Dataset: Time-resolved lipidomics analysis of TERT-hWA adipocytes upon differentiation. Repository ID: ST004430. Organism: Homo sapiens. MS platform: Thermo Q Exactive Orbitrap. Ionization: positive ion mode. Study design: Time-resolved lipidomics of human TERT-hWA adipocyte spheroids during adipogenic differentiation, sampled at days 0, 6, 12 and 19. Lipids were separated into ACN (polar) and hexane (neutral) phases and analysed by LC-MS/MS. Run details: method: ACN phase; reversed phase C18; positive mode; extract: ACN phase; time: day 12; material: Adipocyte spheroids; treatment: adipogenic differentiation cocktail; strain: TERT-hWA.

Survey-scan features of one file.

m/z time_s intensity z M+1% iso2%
346.032 477 2.8e4 - - -
831.500 480 1.6e5 1 48 -
809.518 480 1.5e5 1 49 -
853.482 480 8.8e4 - - -
284.222 480 3.5e4 - - -
253.216 480 3.4e4 - - -
881.516 482 1.3e5 - - -
618.450 482 8.0e4 - - -
859.534 482 7.8e4 - - -
903.499 482 6.6e4 - - -
907.532 482 3.7e4 - - -
292.212 482 2.9e4 - - -
662.513 485 6.3e4 - - -
399.250 485 2.9e4 - - -
265.180 488 2.9e4 - - -
760.513 490 6.9e4 1 57 -
638.443 490 4.0e4 - - -
278.269 490 3.1e4 - - -
756.480 493 1.4e5 1 41 -
537.356 493 1.0e5 1 30 -
694.460 493 7.2e4 - - -
800.443 493 4.4e4 - - -
964.786 493 3.6e4 - - -
319.224 493 3.3e4 - - -
381.342 493 2.6e4 - - -
778.462 496 8.4e4 - - -
583.880 496 6.5e4 - - -
393.339 496 5.2e4 - - -
462.147 496 4.4e4 - - -
385.154 496 3.3e4 - - -
489.877 496 2.7e4 - - -
686.183 498 1.3e5 - - -
687.183 498 9.1e4 1 66 -
784.514 498 5.0e4 - - -
385.184 498 3.1e4 - - -
886.770 498 3.0e4 - - -
844.794 498 2.9e4 - - -
654.248 501 1.7e5 1 62 34
445.335 501 4.6e4 - - -
906.827 501 4.6e4 - - -
371.101 501 3.7e4 - - -
719.855 501 3.6e4 - - -
427.847 501 2.6e4 - - -
651.867 504 5.2e4 - - -
350.987 504 4.1e4 - - -
536.803 504 2.9e4 - - -
538.800 504 2.8e4 - - -
475.379 506 6.7e4 - - -
497.361 506 5.7e4 - - -
283.191 506 3.4e4 - - -
330.301 506 2.8e4 - - -
830.576 509 1.0e5 - - -
697.526 509 4.6e4 - - -
322.295 509 3.2e4 - - -
576.466 512 1.7e5 - - -
569.364 512 8.6e4 - - -
700.489 512 4.0e4 - - -
343.173 512 3.7e4 - - -
326.254 512 3.3e4 - - -
311.184 512 2.8e4 - - -
538.145 512 2.6e4 - - -
724.507 514 1.0e5 1 52 -
679.450 514 6.7e4 - - -
888.496 514 6.6e4 1 60 -
696.476 514 6.2e4 - - -
569.385 514 6.2e4 - - -
300.181 514 4.4e4 - - -
762.821 514 4.0e4 - - -
310.913 514 3.7e4 - - -
271.227 514 3.3e4 - - -
259.205 514 2.8e4 - - -
499.905 517 5.4e4 - - -
956.483 517 4.9e4 - - -
810.479 517 4.2e4 - - -
704.574 520 4.6e4 - - -
310.223 520 4.0e4 - - -
332.243 520 3.3e4 - - -
794.492 522 1.5e5 1 45 -
874.557 522 1.1e5 1 45 -
800.443 522 7.3e4 - - -
768.495 522 6.6e4 - - -
723.542 522 4.9e4 - - -
373.070 522 4.9e4 - - -
802.535 522 4.8e4 - - -
341.158 522 4.8e4 - - -
672.525 522 3.7e4 - - -
348.202 522 3.3e4 - - -
288.253 522 2.9e4 - - -
344.243 522 2.9e4 - - -
738.507 525 1.7e5 1 65 -
732.456 525 1.7e5 - - -
787.619 525 1.0e5 - - -
922.500 525 9.3e4 - - -
990.488 525 7.5e4 - - -
777.538 525 6.5e4 - - -
380.280 525 4.6e4 - - -
868.431 525 4.3e4 - - -
260.150 525 4.1e4 - - -
404.410 525 4.0e4 - - -
381.341 525 2.9e4 - - -
763.537 528 6.2e4 - - -
306.191 528 4.6e4 - - -
408.260 528 3.0e4 - - -
778.537 531 7.5e4 - - -
385.184 531 3.4e4 - - -
292.212 531 3.4e4 - - -
330.170 531 3.1e4 - - -
878.576 533 1.2e5 1 44 -
797.531 533 4.9e4 - - -
775.548 533 4.6e4 - - -
480.158 533 3.3e4 - - -
320.243 533 3.2e4 - - -
792.576 536 1.7e5 1 48 -
648.463 536 6.7e4 - - -
603.405 536 6.6e4 - - -
399.178 536 4.2e4 - - -
344.207 536 3.5e4 - - -
356.910 536 3.4e4 - - -
309.284 536 2.9e4 - - -
807.574 539 8.3e4 - - -
481.473 539 6.4e4 - - -
625.387 539 5.0e4 - - -
431.238 539 3.8e4 - - -
484.801 539 3.2e4 - - -
330.228 539 3.1e4 - - -
428.839 539 3.0e4 - - -
273.139 539 2.9e4 - - -
692.835 541 1.6e5 - - -
271.115 541 5.5e4 - - -
803.543 541 5.4e4 - - -
314.233 541 3.0e4 - - -
880.592 544 1.7e5 1 47 -
715.511 544 4.8e4 - - -
499.290 544 4.6e4 - - -
802.536 544 4.4e4 - - -
776.807 544 3.6e4 - - -
859.532 547 1.6e5 1 42 -
577.520 547 1.5e5 - - -
881.514 547 8.4e4 - - -
719.855 547 3.8e4 - - -
313.236 547 3.1e4 - - -
837.550 549 9.8e4 - - -
431.918 549 6.9e4 - - -
424.898 549 3.0e4 - - -
257.100 549 2.8e4 - - -
692.523 552 6.1e4 - - -
267.121 552 5.9e4 - - -
309.131 552 2.9e4 - - -
402.825 552 2.7e4 - - -
745.558 555 1.2e5 1 36 -
269.075 555 5.1e4 - - -
327.142 555 4.8e4 - - -
708.821 555 4.7e4 - - -
629.372 555 4.2e4 - - -
352.248 555 3.9e4 - - -
259.205 555 2.9e4 - - -
714.508 557 1.0e5 - - -
504.500 557 3.9e4 - - -
752.792 557 3.7e4 - - -
295.115 557 3.5e4 - - -
411.173 557 3.4e4 - - -
766.779 557 3.3e4 - - -
766.562 560 6.7e4 - - -
688.524 560 5.5e4 - - -
719.571 563 6.3e4 - - -
788.544 563 6.2e4 - - -
514.876 563 4.6e4 - - -
268.155 563 4.4e4 - - -
416.813 563 3.0e4 - - -
672.497 565 7.1e4 - - -
760.202 565 5.7e4 - - -
714.544 565 5.6e4 - - -
285.131 565 5.0e4 - - -
325.163 565 4.6e4 - - -
964.786 565 3.3e4 - - -
886.770 565 3.2e4 - - -
330.301 565 3.0e4 - - -
702.864 568 1.7e5 - - -
832.586 568 1.3e5 1 58 -
572.489 568 1.1e5 - - -
780.520 568 1.0e5 - - -
784.511 568 9.6e4 1 48 -
646.482 568 8.4e4 - - -
565.388 568 7.1e4 - - -
806.493 568 6.3e4 - - -
378.901 568 6.0e4 - - -
349.060 568 5.1e4 - - -
323.147 568 3.6e4 - - -
276.181 568 3.4e4 - - -
460.306 568 3.1e4 - - -
974.814 568 3.1e4 - - -
757.445 571 1.7e5 1 48 -
760.823 571 1.2e5 - - -
297.185 571 8.2e4 - - -
585.356 571 7.5e4 - - -
640.588 571 6.0e4 - - -
666.604 571 5.3e4 - - -
400.903 571 3.7e4 - - -
399.250 571 3.5e4 - - -
385.154 571 3.5e4 - - -
538.800 571 3.1e4 - - -
604.791 571 3.1e4 - - -
728.266 573 6.3e4 - - -
694.833 573 5.2e4 - - -
299.147 573 5.1e4 - - -
717.561 573 3.3e4 - - -
317.886 573 3.1e4 - - -
906.827 576 4.9e4 - - -
709.826 576 4.5e4 - - -
283.152 576 4.4e4 - - -
818.782 576 4.3e4 - - -
369.189 576 3.8e4 - - -
770.569 576 3.6e4 - - -
408.919 576 3.3e4 - - -
280.838 576 3.1e4 - - -
414.313 576 3.0e4 - - -
351.100 579 1.7e5 - - -
770.852 579 1.1e5 - - -
838.839 579 8.0e4 - - -
384.208 579 6.4e4 - - -
651.867 579 5.4e4 - - -
350.987 579 4.9e4 - - -
348.990 579 4.6e4 - - -
684.804 579 4.3e4 - - -
567.892 579 4.3e4 - - -
468.891 579 4.1e4 - - -
310.913 579 3.7e4 - - -
327.178 579 3.6e4 - - -
690.542 581 7.3e4 - - -
762.821 581 3.6e4 - - -
257.137 581 3.0e4 - - -
781.644 584 5.2e4 - - -
428.199 584 4.8e4 - - -
391.108 584 4.4e4 - - -
295.152 584 4.1e4 - - -
748.528 587 1.6e5 1 44 -
738.578 589 1.4e5 - - -
738.592 589 1.0e5 - - -
896.604 589 9.7e4 - - -
826.073 589 8.1e4 - - -
916.525 589 7.1e4 - - -
797.525 589 7.1e4 - - -
818.587 589 6.0e4 - - -
311.184 589 4.5e4 - - -
273.139 589 3.9e4 - - -
746.591 592 1.4e5 2 98 -
834.601 592 1.2e5 1 56 -
744.493 592 1.1e5 - - -
759.627 592 1.1e5 - - -
758.497 592 1.0e5 - - -
872.537 592 9.3e4 - - -
874.487 592 9.0e4 - - -
1094.471 592 8.2e4 - - -
759.088 592 8.1e4 - - -
948.467 592 6.5e4 - - -
384.347 592 4.4e4 - - -
462.147 592 4.2e4 - - -
541.451 592 4.0e4 - - -
1120.308 595 1.6e5 1 58 -
838.494 595 1.4e5 - - -
880.482 595 1.1e5 1 61 -
852.502 595 8.5e4 - - -
964.590 595 8.1e4 - - -
723.686 595 6.4e4 - - -
331.202 595 6.2e4 - - -
295.227 595 5.4e4 - - -
833.673 595 5.1e4 - - -
546.343 595 3.9e4 - - -
732.330 597 1.1e5 3 140 -
796.527 597 9.0e4 - - -
742.029 597 8.9e4 - - -
779.543 597 8.1e4 - - -
823.024 597 6.2e4 - - -
1123.855 597 6.1e4 - - -
791.576 597 3.9e4 - - -
760.485 600 1.8e5 - - -
830.566 600 1.5e5 1 49 -
1026.485 600 1.2e5 1 60 -
729.592 600 1.2e5 - - -
896.460 600 9.3e4 - - -
778.498 600 7.9e4 - - -
828.471 600 6.8e4 - - -
259.206 600 3.7e4 - - -
792.550 603 1.4e5 - - -
744.504 603 1.4e5 2 99 -
549.488 603 7.7e4 - - -
754.464 603 7.5e4 - - -
664.493 603 7.4e4 - - -
263.082 603 7.0e4 - - -
737.566 603 6.9e4 - - -
517.427 603 5.7e4 - - -
870.444 606 1.5e5 1 56 -
453.326 606 1.1e5 - - -
938.431 606 1.0e5 - - -
792.427 606 7.5e4 - - -
299.258 606 4.7e4 - - -
303.290 606 4.0e4 - - -
784.485 608 1.2e5 - - -
722.557 608 1.1e5 - - -
402.358 608 5.0e4 - - -
336.238 608 4.6e4 - - -
560.423 608 4.4e4 - - -
422.385 608 4.2e4 - - -
539.407 608 3.8e4 - - -
283.115 608 3.5e4 - - -
999.289 611 1.5e5 - - -
998.290 611 1.3e5 - - -
364.233 611 5.7e4 - - -
316.212 614 5.1e4 - - -
285.131 614 4.8e4 - - -
499.905 614 4.0e4 - - -
258.206 614 3.9e4 - - -
377.326 614 3.9e4 - - -
796.585 614 3.6e4 - - -
774.542 617 8.7e4 - - -
290.196 617 7.7e4 - - -
553.423 617 6.6e4 - - -
296.243 617 5.5e4 - - -
626.846 617 5.3e4 - - -
456.230 617 5.2e4 - - -
450.322 617 5.0e4 - - -
576.499 617 5.0e4 - - -
322.222 617 4.5e4 - - -
284.186 617 4.4e4 - - -
323.147 617 3.7e4 - - -
770.568 619 5.3e4 - - -
352.233 619 5.2e4 - - -
494.829 619 4.9e4 - - -
446.888 619 4.7e4 - - -
327.142 619 4.7e4 - - -
341.157 619 4.5e4 - - -
896.796 619 4.0e4 - - -
384.347 619 3.8e4 - - -
274.881 619 3.8e4 - - -
327.178 619 3.5e4 - - -
286.274 619 3.3e4 - - -
685.551 622 1.7e5 - - -
394.301 622 5.8e4 - - -
651.866 622 4.4e4 - - -
320.243 622 4.4e4 - - -
754.074 625 1.5e5 - - -
753.502 627 1.7e5 - - -
706.590 627 1.3e5 - - -
895.548 627 1.1e5 1 40 -
698.515 627 9.1e4 - - -
847.061 627 6.9e4 - - -
379.252 627 5.7e4 - - -
734.218 627 5.7e4 - - -
276.181 627 4.7e4 - - -
308.207 627 3.8e4 - - -
404.265 627 3.7e4 - - -
736.607 630 1.7e5 1 61 -
1047.549 630 1.6e5 1 63 -
969.530 630 1.2e5 1 57 -
753.376 630 1.1e5 - - -
778.072 630 1.1e5 - - -
844.080 630 9.2e4 - - -
912.068 630 9.1e4 - - -
1037.520 630 7.8e4 - - -
727.570 630 5.5e4 - - -
901.543 633 1.3e5 - - -
873.568 633 1.1e5 - - -
764.101 633 1.1e5 - - -
490.426 633 1.1e5 - - -
775.521 633 1.0e5 - - -
859.561 633 9.7e4 - - -
877.576 633 9.4e4 2 90 -
531.441 633 8.7e4 - - -
1115.531 633 6.9e4 1 84 -
739.229 633 6.0e4 - - -
615.488 633 5.7e4 - - -
1183.520 633 5.7e4 - - -
838.566 633 5.1e4 - - -
251.164 633 4.4e4 - - -
513.371 636 1.4e5 - - -
717.592 636 8.9e4 - - -
686.556 636 6.7e4 - - -
768.550 638 1.7e5 - - -
772.525 638 1.2e5 1 42 -
492.442 638 1.0e5 - - -
690.542 638 8.8e4 - - -
739.548 638 6.3e4 - - -
705.238 638 5.7e4 - - -
293.173 638 5.1e4 - - -
710.561 641 1.4e5 - - -
774.255 641 1.3e5 - - -
744.494 641 1.2e5 - - -
393.288 641 8.0e4 - - -
493.409 641 6.9e4 - - -
576.499 641 5.6e4 - - -
331.223 641 5.1e4 - - -
400.233 641 5.1e4 - - -
278.269 641 4.8e4 - - -
561.449 644 1.2e5 - - -
775.256 644 1.1e5 - - -
304.212 644 6.6e4 - - -
794.506 644 5.0e4 - - -
290.160 644 4.7e4 - - -
281.165 644 4.2e4 - - -
303.290 644 3.8e4 - - -
